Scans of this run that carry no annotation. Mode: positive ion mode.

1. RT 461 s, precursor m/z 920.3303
136.0753 100
120.0799 65
137.0772 62
129.1016 57
110.0717 52
159.0919 50
326.1690 49
258.1148 44
155.0802 41
183.1480 40
215.1366 39
132.0804 38
244.0917 38
622.0224 37
103.0543 36
183.1138 36
185.0941 36
167.0813 35
217.1390 35
315.1251 35
249.1284 33
311.2079 33
240.1358 32
231.1168 32
213.0827 31
230.1565 31
373.1391 31
500.2704 31
160.0985 31
201.1215 31
256.1556 31
213.1560 30
277.1494 30
644.2800 30
631.3335 29
197.1399 29

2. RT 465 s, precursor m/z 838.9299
129.1025 100
120.0800 72
143.1182 48
110.0701 34
159.0923 32
187.1066 29
136.0745 29
183.1509 28
563.2747 26
695.3795 26
228.1329 25
237.1300 25
215.1376 24
325.1811 24
240.1398 23
203.0978 23
132.0800 22
217.0667 22
185.0938 21
201.1251 21
186.1247 21
199.1775 20
763.4177 19
166.0586 19
225.1258 19
284.1199 19
258.1433 18
355.1713 18
155.1165 18
344.0760 18
653.3656 18
397.2198 18
171.1122 18
213.0901 18
245.1019 18
235.1514 17

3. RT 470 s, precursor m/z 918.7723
129.1016 100
136.0755 88
120.0798 60
326.1665 44
121.0837 39
159.0895 38
183.1489 34
201.1254 34
261.1644 34
450.2978 32
244.0978 32
794.3988 30
157.1345 29
213.0891 28
373.2086 27
217.0828 26
197.1262 26
212.1406 26
172.0769 25
173.0739 24
538.2916 24
228.1241 24
130.0616 23
216.0976 23
235.1018 23
532.3256 23
233.0996 23
279.1033 23
293.1124 23
245.0932 23
187.0810 23
204.1343 23
315.1269 23
369.2690 23
616.8187 23
330.1423 22

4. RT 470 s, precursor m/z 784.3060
129.1024 100
136.0730 68
215.1386 67
120.0793 58
235.1086 49
167.0814 47
159.0923 46
216.0941 45
110.0714 42
102.0529 40
104.0546 38
250.1244 37
197.1299 37
185.0913 36
311.2083 34
131.0845 33
177.1207 31
257.2023 31
184.0809 31
130.1038 30
129.0681 30
226.1236 30
141.1100 30
220.1117 29
243.1129 29
211.1050 29
108.0787 29
256.1359 28
484.1994 28
171.1118 28
716.9561 28
201.1196 27
544.2742 27
187.0708 27
267.1360 27
201.0894 27

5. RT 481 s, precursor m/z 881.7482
120.0804 100
129.1013 76
136.0769 43
313.1494 33
233.1330 31
175.0859 28
823.4941 27
110.0715 26
228.1259 26
711.9003 26
121.0840 25
160.0759 23
519.8121 23
168.0599 23
197.1261 23
622.0400 23
242.0921 23
159.0915 22
302.1535 22
824.4837 21
185.1264 21
207.1057 21
642.3840 21
716.9216 21
213.1658 20
439.2382 20
648.3474 20
198.1233 20
217.0969 20
258.1130 20
156.0733 20
541.7792 20
698.7451 20
199.0720 20
183.1118 20
259.0920 20

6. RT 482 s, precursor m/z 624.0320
622.0297 100
540.0053 12
477.9886 5
558.0173 5
475.9924 3
393.9698 3
455.9871 3

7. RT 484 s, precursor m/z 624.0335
622.0295 100
540.0043 13
477.9896 5
558.0157 4
475.9918 4
393.9709 3
455.9880 3

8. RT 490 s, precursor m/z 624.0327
622.0291 100
540.0058 12
477.9896 6
558.0157 5
393.9704 4
455.9869 3

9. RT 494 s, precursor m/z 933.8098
120.0805 100
129.1024 73
159.0905 66
350.2231 52
228.1336 46
186.0882 38
312.1502 36
104.0529 33
136.0742 32
284.1209 32
235.1035 32
201.1270 31
132.0830 28
213.0912 28
215.1327 27
302.1614 27
204.0858 26
101.0664 25
270.1090 24
375.1710 24
620.8439 24
311.1991 23
178.0266 23
260.1318 23
232.0994 22
823.4033 22
165.1019 21
534.0388 21
465.1992 21
486.2441 21
507.2714 21
856.4540 21
528.3398 20
414.1686 20
494.2739 20
213.0619 20

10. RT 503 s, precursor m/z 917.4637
136.0750 100
129.1012 68
159.0924 53
120.0817 52
390.1679 36
104.0542 34
169.0948 31
240.0952 30
157.1316 30
251.1538 30
314.1295 30
277.1508 29
126.0607 28
167.0847 28
258.1096 27
217.1374 27
832.4370 27
214.1637 26
185.1265 26
193.0970 26
229.1153 25
230.1513 25
857.4899 25
202.0829 25
369.1648 25
138.0546 24
171.1092 24
143.1180 24
219.0837 23
402.2408 23
155.0802 23
877.4861 23
412.1907 23
260.1411 23
286.1392 23
185.1676 22

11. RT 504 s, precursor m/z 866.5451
129.1025 100
120.0790 93
159.0933 90
136.0748 48
129.0682 44
217.1324 40
132.0825 37
216.1051 36
104.0527 34
316.1248 33
173.1292 31
646.3412 31
745.3511 30
157.0947 30
289.1359 30
693.3803 30
230.1593 29
756.3688 28
435.1791 28
186.0923 27
169.1000 27
201.1256 27
286.1342 27
663.8358 26
185.0930 26
198.0858 25
502.1972 25
187.1518 24
272.1599 24
329.1861 24
127.0514 24
244.0903 24
137.0731 23
368.1240 23
198.1183 23
457.2652 23

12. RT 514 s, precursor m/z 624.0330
622.0293 100
540.0056 13
477.9889 6
558.0160 5
393.9700 3

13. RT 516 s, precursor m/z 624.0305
622.0295 100
540.0059 11
477.9892 6
558.0141 5
393.9698 3
455.9857 3
475.9932 3

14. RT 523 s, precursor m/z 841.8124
129.1016 100
120.0813 34
226.1196 33
183.1476 32
249.1548 29
201.1261 29
136.0819 27
227.1026 27
146.0593 27
130.0446 26
474.2208 24
187.1474 23
327.1911 23
159.0919 22
203.0972 22
697.8364 22
213.1674 22
141.1076 21
203.1187 21
228.1437 21
737.3801 21
540.9144 21
735.4921 21
218.0874 21
243.1346 21
233.1271 20
525.6384 20
274.1231 20
263.1122 19
592.3337 19
649.8822 19
692.4855 19
202.0837 19
256.0889 19
306.2135 19
242.1478 19

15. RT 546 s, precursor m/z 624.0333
622.0294 100
540.0063 12
477.9897 7
558.0148 4
393.9720 3

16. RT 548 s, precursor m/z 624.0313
622.0288 100
540.0056 12
477.9883 4
558.0152 4

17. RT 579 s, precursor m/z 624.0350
622.0287 100
540.0066 12
477.9892 5
558.0144 4

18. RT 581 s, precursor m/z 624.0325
622.0289 100
540.0054 13
477.9889 5
558.0159 4
393.9698 3
475.9917 3

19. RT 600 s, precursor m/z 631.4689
327.2299 100
328.2323 22
428.1949 13
345.3159 12
186.1073 12
511.0168 12
571.3906 12
482.1176 11
139.1076 11
332.2151 11
309.1527 11
283.1511 11
314.2025 11
339.2151 11
127.1634 10
307.2160 10
349.2646 10
371.2080 10
163.1461 10
354.1405 10
141.1429 10
497.0535 10
221.0357 10
334.1672 10
337.1936 10
557.0093 10
571.0391 10
412.7477 10
226.1539 9
420.7986 9
530.8188 9
328.8939 9
425.2139 9
325.2057 9
185.1540 9
267.0929 9

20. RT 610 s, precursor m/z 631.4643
327.2292 100
328.2331 31
327.2833 17
56.0766 8
387.0446 8
295.9116 8
355.2223 8
355.2822 8
353.1698 7
531.1667 7
124.0600 7
591.3999 6
321.2353 6
329.2246 6
541.0110 6
168.1526 6
195.1551 6
525.4147 6
346.0585 6
204.0599 6
331.2147 6
551.3050 6
266.9694 6
361.9675 6
264.0027 6
311.0322 6
319.0835 6
355.4059 6
413.1364 6
472.7664 6
130.0645 5
442.5280 5
520.9590 5
267.1090 5
325.2139 5
492.3271 5

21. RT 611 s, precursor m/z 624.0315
622.0291 100
540.0049 13
477.9886 6
558.0147 5
475.9930 4
455.9884 3
393.9707 3

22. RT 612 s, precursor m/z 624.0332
622.0295 100
540.0045 11
477.9889 6
558.0167 4
393.9702 3

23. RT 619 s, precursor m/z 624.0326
622.0288 100
540.0048 13
477.9884 5
393.9702 5
558.0153 4
475.9915 4

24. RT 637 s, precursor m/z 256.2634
256.2653 100
153.0083 16
214.1368 16
239.1643 15
143.0813 14
149.0242 13
200.2054 12
195.1164 12
152.9312 12
203.1411 12
105.0684 12
194.9193 11
208.8813 11
213.9216 11
121.1067 11
109.1061 11
211.8826 11
145.0976 11
153.0722 11
221.8877 11
177.1286 11
196.1284 11
93.0779 10
133.0995 10
240.1592 10
123.0790 10
153.0476 10
194.0988 10
106.0753 10
213.1265 10
254.1965 10
102.0896 9
131.0458 9
141.0698 9
150.0623 9
188.9164 9

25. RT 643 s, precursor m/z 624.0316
622.0291 100
540.0058 14
477.9885 6
558.0167 6
393.9713 4
475.9942 4
455.9872 3

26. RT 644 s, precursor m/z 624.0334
622.0291 100
540.0060 13
477.9889 6
558.0171 4
393.9720 4
475.9929 3

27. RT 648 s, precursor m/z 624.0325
622.0291 100
540.0046 13
477.9867 7
558.0163 5
393.9702 4
475.9930 3
455.9868 3

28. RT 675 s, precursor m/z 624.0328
622.0284 100
540.0049 12
477.9879 6
558.0143 5
393.9700 4
475.9933 3
455.9879 3

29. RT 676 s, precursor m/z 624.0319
622.0292 100
540.0055 14
477.9883 6
558.0172 5
393.9704 4
475.9942 4
415.9723 4

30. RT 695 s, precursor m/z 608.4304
329.1787 100
347.1865 70
311.1665 58
310.1601 49
309.1528 34
312.1695 32
346.1954 31
188.0144 26
328.1802 26
365.1917 22
170.0007 21
327.1616 21
330.1808 21
254.0901 19
127.9887 17
198.0313 16
202.0294 16
155.9873 16
113.9770 16
142.0061 15
189.0128 15
184.0163 14
313.1668 12
167.9852 12
159.9823 11
226.0650 11
345.1949 11
348.1865 11
141.9736 11
240.0737 10
129.9715 10
186.0167 10
326.1541 10
101.9761 10
182.0727 10
311.2174 10

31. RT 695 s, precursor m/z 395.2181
174.9895 100
170.9943 84
158.9961 81
184.9852 79
329.1784 74
173.0098 64
327.1624 63
189.0056 60
311.1649 57
347.1858 53
199.0271 43
185.0114 42
126.9669 41
199.0025 40
131.0006 39
156.9806 34
167.0356 32
160.9890 32
152.9962 32
331.1782 32
310.1529 31
203.0192 30
209.0805 30
309.1482 29
145.0154 28
313.1674 28
307.1349 28
116.9760 27
191.0035 27
176.9853 27
143.0005 26
349.1884 26
177.0059 26
186.9857 26
153.0196 25
187.0042 23

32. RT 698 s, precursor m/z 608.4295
310.1589 100
329.1762 94
311.1653 85
347.1880 78
169.9998 57
188.0152 41
328.1711 34
198.0315 33
327.1707 32
159.9832 30
155.9869 29
330.1867 28
127.9911 27
113.9752 26
174.0025 26
345.1938 26
131.9866 24
331.1769 21
312.1674 19
308.1523 19
348.1935 18
525.2831 18
128.9639 17
343.1918 17
309.1763 17
129.9705 16
567.4010 16
212.0464 16
364.2143 16
184.0178 15
313.2100 15
170.9979 15
346.1919 14
141.9719 14
226.0642 14
194.0351 14

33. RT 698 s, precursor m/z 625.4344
622.0284 100
623.0305 46
540.0051 19
477.9892 8
541.0104 7
558.0136 5
415.9763 4
393.9731 4
475.9927 4
331.9542 3
455.9850 3

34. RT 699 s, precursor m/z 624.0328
622.0281 100
540.0045 13
477.9880 6
558.0148 5
393.9702 4
455.9870 4

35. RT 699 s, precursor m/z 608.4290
329.1782 100
311.1700 91
347.1846 88
310.1618 62
184.0181 55
212.0425 41
141.9760 39
365.1923 36
155.9852 34
143.9805 33
196.0199 31
327.2248 31
312.1727 30
330.1770 29
348.1879 28
95.0831 28
174.9961 25
185.0216 24
198.0367 22
313.1585 22
202.0250 21
429.2117 21
543.3165 20
142.0059 20
327.1779 20
244.0073 19
126.0094 19
349.1809 18
323.2016 18
239.2305 18
255.0744 18
109.0969 17
161.9576 17
181.0095 17
298.0803 17
353.2249 17

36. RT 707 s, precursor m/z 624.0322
622.0288 100
540.0054 15
477.9893 6
558.0153 4
393.9706 4
475.9933 3

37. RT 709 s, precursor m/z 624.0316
622.0287 100
540.0033 14
477.9878 7
558.0178 5
393.9687 4
624.0314 3
475.9926 3
455.9861 3

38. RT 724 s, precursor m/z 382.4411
382.4407 100
251.1540 24
137.0079 19
260.9965 14
339.2357 14
121.0116 13
171.0113 13
226.8569 12
135.9698 12
337.0584 12
98.9635 11
173.1276 11
191.1742 11
318.0653 11
210.0347 11
167.1488 10
205.1973 10
280.1254 10
96.9568 10
187.0739 10
93.0740 10
153.0007 10
287.1420 10
268.9999 10
295.1946 10
271.0545 10
137.9215 10
235.1405 10
366.2117 10
189.1546 9
214.0203 9
131.0048 9
141.0933 9
170.9895 9
264.9887 9
233.1411 9

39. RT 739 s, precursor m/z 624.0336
622.0287 100
540.0060 15
477.9883 6
558.0143 5
393.9714 3
475.9913 3
455.9858 3
624.0339 3
413.9751 3

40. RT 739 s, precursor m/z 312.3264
312.3283 100
61.9666 15
310.3162 15
218.0025 14
253.1362 14
189.0013 13
256.2719 13
153.9801 13
110.1030 12
211.8886 12
293.1931 12
121.0280 12
221.8879 12
130.1214 11
175.9799 11
252.9054 11
255.1611 11
127.0492 11
201.1686 11
116.1020 11
149.0316 11
177.9180 11
249.8672 10
149.1651 10
135.0837 10
121.1002 10
128.9621 10
183.0828 10
180.1735 10
267.1355 10
269.8976 10
161.1366 10
149.1360 9
173.1278 9
194.8668 9
220.8764 9

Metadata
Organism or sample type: Homo sapiens
Instrument: maXis
Sample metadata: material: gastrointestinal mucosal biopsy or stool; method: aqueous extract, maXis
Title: Human dataset
